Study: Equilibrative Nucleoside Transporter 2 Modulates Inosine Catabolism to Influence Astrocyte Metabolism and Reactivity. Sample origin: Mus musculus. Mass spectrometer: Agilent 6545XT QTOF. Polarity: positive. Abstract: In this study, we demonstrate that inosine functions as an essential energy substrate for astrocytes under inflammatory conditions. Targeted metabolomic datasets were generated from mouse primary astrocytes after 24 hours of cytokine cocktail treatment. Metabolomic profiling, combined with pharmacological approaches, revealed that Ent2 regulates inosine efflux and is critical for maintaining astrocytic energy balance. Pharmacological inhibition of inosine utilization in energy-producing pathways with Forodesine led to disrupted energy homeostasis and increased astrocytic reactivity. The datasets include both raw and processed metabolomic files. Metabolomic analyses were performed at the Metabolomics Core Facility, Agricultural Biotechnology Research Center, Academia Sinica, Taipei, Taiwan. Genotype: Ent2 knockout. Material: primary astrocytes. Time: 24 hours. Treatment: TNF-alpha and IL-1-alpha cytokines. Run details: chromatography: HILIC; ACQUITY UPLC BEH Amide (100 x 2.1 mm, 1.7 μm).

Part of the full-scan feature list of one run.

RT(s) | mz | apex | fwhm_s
48 | 695.358 | 1.0e4 | 2
48 | 654.332 | 1.7e4 | 2
48 | 589.326 | 2.5e3 | 2
48 | 637.304 | 2.1e3 | 3
49 | 371.101 | 3.5e3 | 3
49 | 463.129 | 3.1e3 | 2
49 | 223.063 | 2.6e3 | 2
49 | 444.379 | 2.3e3 | 2
49 | 554.175 | 2.0e3 | 3
49 | 543.342 | 2.0e3 | 2
49 | 686.356 | 1.8e3 | 2
49 | 434.313 | 3.6e4 | 2
49 | 491.359 | 1.4e4 | 1
49 | 398.241 | 9.0e3 | 2
49 | 473.265 | 6.6e3 | 2
49 | 297.082 | 2.1e3 | 2
50 | 393.288 | 3.6e5 | 2
50 | 376.260 | 1.7e5 | 2
50 | 415.212 | 3.6e4 | 3
50 | 432.237 | 1.0e4 | 2
50 | 119.086 | 3.6e3 | 3
50 | 721.927 | 2.3e3 | 8
50 | 487.961 | 1.8e3 | 14
51 | 370.979 | 2.6e3 | 17
51 | 368.982 | 2.6e3 | 17
51 | 288.289 | 2.0e3 | 3
51 | 723.924 | 1.8e3 | 9
55 | 135.017 | 6.3e3 | 21
55 | 564.358 | 3.0e3 | 2
55 | 592.371 | 2.5e3 | 2
55 | 614.384 | 2.4e3 | 2
55 | 520.332 | 2.4e3 | 2
55 | 636.397 | 2.3e3 | 2
55 | 476.305 | 2.3e3 | 2
55 | 489.313 | 2.2e3 | 2
55 | 432.279 | 2.2e3 | 2
55 | 608.384 | 2.2e3 | 2
55 | 652.410 | 2.1e3 | 2
55 | 570.358 | 2.0e3 | 2
55 | 658.410 | 2.0e3 | 2
55 | 548.345 | 2.0e3 | 2
55 | 423.275 | 1.9e3 | 2
55 | 680.423 | 1.8e3 | 2
55 | 467.301 | 1.7e3 | 2
55 | 445.287 | 1.7e3 | 2
55 | 696.436 | 1.7e3 | 2
56 | 215.126 | 3.0e3 | 6
56 | 388.254 | 2.0e3 | 3
56 | 98.975 | 4.3e3 | 5
56 | 137.014 | 1.8e3 | 19
59 | 224.128 | 5.0e3 | 14
59 | 118.086 | 2.5e3 | 18
66 | 192.160 | 1.4e4 | 13
66 | 174.148 | 3.3e3 | 13
66 | 181.026 | 3.1e3 | 11
66 | 217.104 | 2.7e3 | 4
66 | 261.130 | 1.8e3 | 4
67 | 195.123 | 3.2e3 | 5
67 | 89.060 | 2.8e3 | 6
67 | 283.175 | 2.6e3 | 4
67 | 133.086 | 1.7e3 | 4
67 | 314.992 | 8.5e3 | 4
67 | 239.149 | 4.3e3 | 5
67 | 257.971 | 3.7e3 | 4
67 | 157.097 | 2.5e3 | 3
68 | 312.977 | 8.7e4 | 3
68 | 344.019 | 1.1e4 | 3
68 | 298.097 | 8.8e3 | 3
68 | 117.023 | 3.1e3 | 4
68 | 136.062 | 2.7e3 | 4
68 | 229.010 | 2.5e3 | 4
68 | 83.060 | 2.0e3 | 5
74 | 157.084 | 2.6e4 | 4
74 | 74.096 | 2.9e3 | 5
75 | 121.089 | 4.6e3 | 4
75 | 108.081 | 4.3e3 | 3
75 | 114.967 | 2.7e3 | 6
75 | 97.065 | 1.8e3 | 6
75 | 231.027 | 1.2e6 | 6
75 | 199.984 | 4.7e5 | 7
75 | 122.097 | 4.2e5 | 4
75 | 156.139 | 1.3e5 | 4
75 | 174.005 | 6.8e4 | 5
75 | 253.008 | 4.4e4 | 4
75 | 136.112 | 4.0e4 | 4
75 | 142.962 | 3.4e4 | 5
75 | 116.017 | 2.4e4 | 6
75 | 58.065 | 1.4e4 | 4
75 | 116.983 | 1.1e4 | 5
75 | 84.974 | 5.2e3 | 6
75 | 164.144 | 3.6e3 | 4
75 | 120.081 | 1.8e3 | 4
76 | 142.123 | 3.5e4 | 3
76 | 116.107 | 3.4e4 | 4
76 | 192.160 | 2.5e4 | 5
76 | 150.128 | 9.6e3 | 4
76 | 386.156 | 4.4e3 | 3
76 | 268.981 | 3.2e3 | 3
76 | 180.175 | 2.3e3 | 4
76 | 154.123 | 2.3e3 | 4
76 | 152.107 | 2.2e3 | 4
76 | 77.039 | 2.0e3 | 4
76 | 81.070 | 2.0e3 | 5
76 | 162.127 | 1.9e3 | 4
76 | 106.066 | 1.9e3 | 4
76 | 148.112 | 1.7e3 | 4
76 | 198.149 | 3.0e3 | 3
76 | 100.076 | 2.2e3 | 4
76 | 170.117 | 2.1e3 | 4
76 | 107.073 | 2.0e3 | 4
76 | 70.029 | 1.8e3 | 3
77 | 138.091 | 5.2e4 | 2
77 | 119.086 | 2.9e3 | 2
77 | 281.160 | 2.7e3 | 2
77 | 196.170 | 2.3e3 | 2
77 | 96.069 | 2.1e3 | 3
77 | 312.978 | 7.7e5 | 2
77 | 344.020 | 3.0e5 | 2
77 | 239.149 | 1.0e5 | 2
77 | 195.123 | 7.0e4 | 2
77 | 346.034 | 6.7e4 | 2
77 | 283.175 | 5.9e4 | 2
77 | 388.255 | 4.6e4 | 2
77 | 123.055 | 4.5e4 | 2
77 | 432.280 | 4.2e4 | 2
77 | 344.228 | 4.0e4 | 2
77 | 520.333 | 3.8e4 | 2
77 | 476.307 | 3.8e4 | 2
77 | 564.359 | 3.6e4 | 2
77 | 89.060 | 3.1e4 | 2
77 | 217.104 | 3.1e4 | 2
77 | 608.385 | 3.0e4 | 2
77 | 652.411 | 2.6e4 | 2
77 | 368.016 | 2.5e4 | 2
77 | 227.176 | 2.5e4 | 2
77 | 257.971 | 2.3e4 | 2
77 | 696.437 | 2.1e4 | 2
77 | 327.201 | 1.9e4 | 2
77 | 261.131 | 1.8e4 | 2
77 | 133.086 | 1.8e4 | 2
77 | 229.010 | 1.7e4 | 4
77 | 187.053 | 1.5e4 | 2
77 | 83.060 | 1.5e4 | 2
77 | 300.202 | 1.4e4 | 2
77 | 740.463 | 1.3e4 | 2
77 | 111.092 | 1.3e4 | 3
77 | 784.489 | 9.6e3 | 2
77 | 202.180 | 8.1e3 | 2
77 | 305.157 | 7.7e3 | 1
77 | 97.076 | 7.7e3 | 2
77 | 315.994 | 7.0e3 | 2
77 | 177.112 | 6.5e3 | 2
77 | 315.976 | 6.0e3 | 2
77 | 604.353 | 5.8e3 | 1
77 | 445.288 | 5.8e3 | 2
77 | 367.132 | 5.6e3 | 2
77 | 115.087 | 5.4e3 | 2
77 | 560.327 | 5.4e3 | 1
77 | 371.228 | 5.3e3 | 1
77 | 648.379 | 5.1e3 | 1
77 | 316.988 | 5.1e3 | 2
77 | 467.301 | 5.0e3 | 2
77 | 489.314 | 5.0e3 | 3
77 | 828.515 | 4.8e3 | 1
77 | 286.997 | 4.8e3 | 2
77 | 228.116 | 4.8e3 | 3
77 | 400.342 | 4.7e3 | 1
77 | 423.275 | 4.6e3 | 2
77 | 143.082 | 4.5e3 | 2
77 | 692.405 | 4.3e3 | 1
77 | 511.327 | 3.9e3 | 2
77 | 516.301 | 3.9e3 | 1
77 | 461.134 | 3.6e3 | 2
77 | 300.278 | 3.5e3 | 2
77 | 533.340 | 3.1e3 | 3
77 | 244.264 | 3.1e3 | 2
77 | 401.262 | 3.0e3 | 2
77 | 736.430 | 2.8e3 | 1
77 | 872.540 | 2.6e3 | 1
77 | 349.183 | 2.6e3 | 1
77 | 297.101 | 2.5e3 | 2
77 | 472.274 | 2.4e3 | 1
77 | 139.123 | 2.4e3 | 3
77 | 100.113 | 2.4e3 | 2
77 | 115.056 | 2.3e3 | 2
77 | 555.353 | 2.3e3 | 2
77 | 415.256 | 2.3e3 | 1
77 | 383.988 | 2.2e3 | 2
77 | 213.033 | 2.2e3 | 2
77 | 147.988 | 2.1e3 | 2
77 | 459.118 | 1.8e3 | 2
77 | 153.138 | 1.8e3 | 2
77 | 916.566 | 1.8e3 | 1
77 | 277.104 | 1.7e3 | 1
77 | 370.736 | 1.7e3 | 1
77 | 283.949 | 1.7e3 | 2
77 | 379.248 | 1.7e3 | 2
78 | 125.072 | 1.3e5 | 2
78 | 366.002 | 7.7e4 | 2
78 | 157.097 | 4.4e4 | 2
78 | 119.038 | 2.0e4 | 2
78 | 77.017 | 1.4e4 | 2
78 | 108.044 | 8.3e3 | 2
78 | 173.078 | 7.6e3 | 2
78 | 151.096 | 7.6e3 | 3
78 | 82.065 | 7.5e3 | 2
78 | 402.072 | 7.1e3 | 2
78 | 102.012 | 6.2e3 | 2
78 | 80.050 | 5.9e3 | 2
78 | 381.974 | 5.4e3 | 2
78 | 99.055 | 4.4e3 | 2
78 | 404.087 | 4.1e3 | 2
78 | 140.071 | 3.3e3 | 2
78 | 85.040 | 2.8e3 | 2
78 | 502.292 | 2.7e3 | 2
78 | 59.061 | 2.7e3 | 5
78 | 82.029 | 1.9e3 | 2
78 | 298.098 | 2.6e5 | 2
78 | 117.024 | 1.0e5 | 2
78 | 136.062 | 5.0e4 | 2
78 | 75.001 | 5.7e3 | 2
78 | 82.053 | 2.8e3 | 5
78 | 90.012 | 1.9e3 | 2
78 | 453.343 | 1.8e3 | 2
79 | 636.398 | 1.3e4 | 2
79 | 592.372 | 1.3e4 | 2
79 | 614.385 | 1.3e4 | 3
79 | 111.055 | 1.3e4 | 6
79 | 658.411 | 1.1e4 | 2
79 | 570.359 | 1.0e4 | 3
79 | 680.424 | 1.0e4 | 2
79 | 702.436 | 8.7e3 | 2
79 | 548.346 | 8.4e3 | 2
79 | 130.160 | 7.4e3 | 3
79 | 526.332 | 6.2e3 | 3
79 | 724.450 | 6.1e3 | 2
79 | 504.320 | 4.6e3 | 3
79 | 746.463 | 3.9e3 | 2
79 | 768.475 | 2.7e3 | 2
79 | 482.306 | 2.5e3 | 3
79 | 488.978 | 2.3e3 | 2
79 | 518.324 | 2.2e3 | 5
79 | 503.653 | 2.0e3 | 3
79 | 533.004 | 2.0e3 | 2
79 | 460.293 | 1.9e3 | 3
79 | 790.489 | 2.0e3 | 2
81 | 253.202 | 1.8e3 | 5
82 | 606.368 | 3.3e3 | 4
82 | 628.381 | 3.0e3 | 5
82 | 562.346 | 2.4e3 | 6
82 | 672.408 | 2.2e3 | 5
82 | 540.330 | 1.8e3 | 4
82 | 650.394 | 3.0e3 | 4
82 | 584.356 | 2.9e3 | 4
82 | 175.053 | 2.6e3 | 4
82 | 174.076 | 1.8e3 | 6
82 | 694.421 | 1.8e3 | 5
83 | 226.180 | 2.4e4 | 3
83 | 266.172 | 9.6e3 | 3
83 | 244.190 | 3.0e3 | 3
83 | 198.186 | 2.0e3 | 3
85 | 181.109 | 5.9e3 | 6
86 | 386.084 | 1.2e4 | 4
87 | 346.035 | 5.3e3 | 4
87 | 81.045 | 5.1e3 | 7
88 | 167.093 | 8.8e4 | 5
88 | 314.993 | 6.7e3 | 4
88 | 139.097 | 3.7e3 | 6
88 | 368.016 | 2.6e3 | 4
90 | 284.995 | 2.1e3 | 7
91 | 132.012 | 2.0e4 | 7
95 | 150.055 | 2.8e3 | 12
99 | 143.082 | 3.1e4 | 8
99 | 125.071 | 2.4e4 | 8
99 | 126.055 | 3.8e3 | 8
99 | 84.045 | 1.9e3 | 10
99 | 80.050 | 1.9e3 | 9
100 | 108.044 | 3.6e3 | 8
100 | 82.065 | 2.6e3 | 10
100 | 109.051 | 4.2e3 | 8
100 | 92.024 | 2.3e3 | 8
101 | 128.953 | 3.0e3 | 18
101 | 136.063 | 9.3e5 | 8
101 | 119.035 | 2.7e4 | 8
103 | 260.186 | 2.2e3 | 11
103 | 178.134 | 1.8e3 | 8
103 | 106.066 | 2.3e3 | 11
104 | 144.927 | 2.0e3 | 33
105 | 268.104 | 9.9e3 | 11
105 | 99.081 | 3.4e3 | 13
108 | 152.070 | 7.9e3 | 12
109 | 114.067 | 3.2e5 | 9
109 | 127.123 | 2.7e3 | 19
110 | 112.112 | 4.2e3 | 26
110 | 141.138 | 2.8e3 | 20
110 | 115.123 | 1.9e3 | 15
110 | 215.223 | 2.3e4 | 5
110 | 84.081 | 1.9e4 | 19
110 | 146.165 | 1.7e4 | 22
110 | 158.165 | 1.5e4 | 15
110 | 159.028 | 1.4e4 | 5
110 | 203.223 | 1.1e4 | 4
110 | 129.139 | 1.1e4 | 25
110 | 89.108 | 6.0e3 | 17
110 | 72.081 | 5.1e3 | 25
110 | 98.096 | 3.5e3 | 19
110 | 118.086 | 2.8e3 | 37
111 | 227.223 | 1.2e4 | 15
111 | 224.128 | 3.4e3 | 37
111 | 58.065 | 3.3e3 | 13
111 | 121.040 | 5.9e3 | 10
112 | 154.134 | 3.3e3 | 5
112 | 112.051 | 2.2e3 | 11
112 | 127.073 | 3.3e3 | 4
113 | 116.107 | 7.3e3 | 13
113 | 59.061 | 2.2e3 | 12
113 | 231.080 | 2.1e3 | 4
113 | 94.040 | 2.1e3 | 7
113 | 103.086 | 2.1e3 | 6
113 | 137.047 | 5.8e5 | 6
113 | 110.035 | 5.5e3 | 5
114 | 154.042 | 1.7e4 | 2
114 | 246.170 | 2.7e3 | 6
114 | 119.073 | 1.8e3 | 3
114 | 200.047 | 2.9e4 | 2
117 | 340.047 | 2.1e3 | 15
123 | 105.090 | 2.5e3 | 13
125 | 177.043 | 5.8e3 | 13
125 | 179.040 | 5.8e3 | 14
125 | 88.064 | 3.1e3 | 14
125 | 285.046 | 3.6e3 | 13
125 | 287.044 | 2.3e3 | 13
125 | 283.050 | 1.8e3 | 14
125 | 232.043 | 1.8e3 | 14
126 | 338.050 | 2.4e3 | 15
126 | 150.022 | 2.7e3 | 2
127 | 233.005 | 3.2e3 | 3
127 | 183.996 | 1.7e3 | 6
128 | 149.024 | 1.7e3 | 12
128 | 615.403 | 2.4e3 | 6
129 | 136.062 | 2.0e3 | 13
131 | 102.055 | 2.0e3 | 5
131 | 315.112 | 1.8e3 | 5
131 | 170.044 | 1.8e3 | 5
131 | 217.064 | 1.8e5 | 4
131 | 186.022 | 2.8e4 | 4
131 | 114.037 | 1.8e4 | 4
131 | 199.054 | 4.2e3 | 4
131 | 160.042 | 3.9e3 | 5
131 | 144.065 | 3.8e3 | 6
131 | 98.060 | 3.5e3 | 6
131 | 155.082 | 3.4e3 | 5
131 | 58.995 | 3.1e3 | 5
131 | 56.050 | 2.2e3 | 6
132 | 203.049 | 8.8e4 | 5
132 | 201.087 | 4.7e4 | 4
132 | 137.046 | 3.3e4 | 12
132 | 100.022 | 2.9e4 | 4
132 | 146.027 | 1.5e4 | 5
132 | 172.006 | 9.9e3 | 5
132 | 185.075 | 9.8e3 | 8
132 | 225.030 | 9.6e3 | 4
132 | 99.055 | 8.6e3 | 5
132 | 185.038 | 5.9e3 | 4
132 | 223.069 | 4.4e3 | 5
132 | 183.077 | 2.2e3 | 5
132 | 140.016 | 2.1e3 | 5
132 | 216.117 | 1.9e3 | 8
132 | 105.000 | 1.8e3 | 5
132 | 73.011 | 1.7e3 | 5
132 | 273.175 | 1.2e5 | 7
132 | 120.081 | 3.2e4 | 6
132 | 230.132 | 1.7e4 | 7
132 | 70.066 | 2.1e3 | 7
132 | 126.001 | 1.8e3 | 5
132 | 77.038 | 1.7e3 | 8
133 | 103.054 | 3.2e3 | 7
133 | 187.090 | 2.8e3 | 7
133 | 166.086 | 3.4e3 | 7
133 | 232.154 | 3.4e3 | 9
134 | 187.071 | 4.5e3 | 7
135 | 334.052 | 2.9e4 | 4
135 | 356.034 | 3.3e3 | 5
135 | 188.071 | 7.9e3 | 7
135 | 159.091 | 3.6e3 | 7
136 | 152.057 | 1.7e4 | 10
136 | 271.086 | 7.5e3 | 4
136 | 200.095 | 2.2e3 | 13
137 | 182.056 | 4.0e3 | 4
137 | 110.071 | 2.2e3 | 6
137 | 357.133 | 4.5e3 | 9
138 | 83.060 | 2.4e3 | 44
139 | 154.134 | 4.9e3 | 10
140 | 379.115 | 3.5e3 | 10
140 | 291.070 | 2.8e3 | 13
140 | 204.116 | 1.7e3 | 4
141 | 86.096 | 2.0e4 | 10
141 | 260.070 | 1.5e4 | 4
141 | 282.052 | 4.0e3 | 4
141 | 99.081 | 2.7e3 | 42
